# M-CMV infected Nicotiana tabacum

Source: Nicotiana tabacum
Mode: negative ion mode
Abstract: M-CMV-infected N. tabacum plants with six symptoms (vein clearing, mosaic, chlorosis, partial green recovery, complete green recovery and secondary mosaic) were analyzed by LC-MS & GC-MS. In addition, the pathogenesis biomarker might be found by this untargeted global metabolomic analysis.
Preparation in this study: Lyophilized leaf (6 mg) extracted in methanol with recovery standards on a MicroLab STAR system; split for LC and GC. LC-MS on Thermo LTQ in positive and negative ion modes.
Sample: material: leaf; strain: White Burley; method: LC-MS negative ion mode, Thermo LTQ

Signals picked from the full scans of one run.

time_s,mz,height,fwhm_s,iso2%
337,857.2,6.6e4,12,-
337,564.7,5.3e4,18,-
337,411.3,9.7e3,2,-
337,352.6,8.2e3,2,-
338,644.7,2.4e4,48,-
338,875.8,9.8e3,30,-
338,281.4,5.6e5,2,-
338,789.6,1.9e4,19,-
338,562.7,1.2e4,11,-
338,617.8,7.6e3,2,-
338,392.9,7.6e3,16,-
338,668.2,6.8e3,5,-
338,803.2,1.7e4,9,-
338,513.3,9.2e3,3,-
338,638.8,9.0e3,3,-
338,719.7,8.4e3,20,-
339,856.2,1.5e5,12,-
339,349.0,8.8e4,2,-
339,842.3,6.0e4,14,-
339,437.5,1.2e4,3,25
339,381.0,1.2e4,2,-
339,761.7,1.0e4,35,-
339,443.5,7.8e3,5,-
339,336.5,1.3e5,4,3
339,412.0,7.4e4,4,5
339,269.4,3.0e4,2,-
339,396.9,9.3e3,10,-
340,219.2,1.1e5,3,2
340,398.0,4.3e4,4,-
340,855.4,3.9e4,3,-
340,476.6,3.0e4,16,-
340,417.5,2.0e4,48,-
340,460.6,7.9e3,23,-
340,843.3,2.7e4,17,-
340,302.7,2.3e4,2,-
340,659.8,1.8e4,37,-
340,776.7,1.4e4,3,-
340,499.5,1.0e4,2,-
340,299.4,1.0e4,2,-
341,831.8,5.6e4,27,-
341,405.5,1.9e4,23,-
341,789.1,1.0e4,3,-
341,664.9,6.9e3,8,-
341,397.3,1.6e4,4,-
341,348.5,7.5e3,7,-
342,832.9,4.1e4,18,-
342,269.3,3.5e4,2,-
342,485.5,1.0e4,2,-
342,593.8,7.7e3,4,-
342,646.8,6.3e4,33,-
343,660.8,1.3e4,47,-
343,406.6,1.2e4,23,-
344,832.1,5.6e4,3,-
344,659.0,9.5e3,19,-
344,667.5,7.8e3,15,-
344,803.4,7.0e3,5,-
344,499.5,1.8e4,2,-
344,841.6,1.5e4,10,-
344,711.0,1.4e4,2,18
344,632.8,1.3e4,30,-
345,599.5,9.7e3,3,29
345,645.8,3.0e4,39,-
345,607.2,7.9e3,11,-
346,594.0,1.1e4,2,-
346,881.1,8.5e3,8,-
346,308.5,7.3e3,3,-
346,649.8,1.0e4,49,-
347,793.7,1.5e4,12,24
347,879.7,1.4e4,3,-
347,318.6,4.2e6,2,3
347,637.7,2.9e5,2,8
347,764.4,2.4e4,11,-
347,664.5,2.3e4,3,17
347,634.8,1.9e4,18,-
347,790.7,1.5e4,48,-
347,834.5,1.5e4,4,-
347,650.7,1.3e4,4,-
347,878.8,1.2e4,2,-
347,722.6,1.2e4,13,-
347,665.4,1.0e4,4,-
347,837.1,9.7e3,4,-
347,317.7,9.6e5,2,-
347,636.9,1.8e5,1,-
347,316.8,1.4e5,2,-
347,635.9,6.2e4,2,-
347,364.3,1.5e4,2,-
347,663.8,1.4e4,4,-
347,452.4,1.2e4,2,-
347,877.7,9.0e3,2,-
347,776.1,7.8e3,3,-
347,314.3,6.9e3,3,-
348,315.6,1.4e4,2,-
348,881.5,7.6e3,2,-
348,791.7,1.3e4,18,-
348,840.1,1.1e4,9,-
348,106.3,1.0e4,4,-
348,339.5,7.0e3,4,-
349,661.8,9.7e3,37,-
349,667.1,6.8e3,9,-
349,356.9,8.3e3,2,-
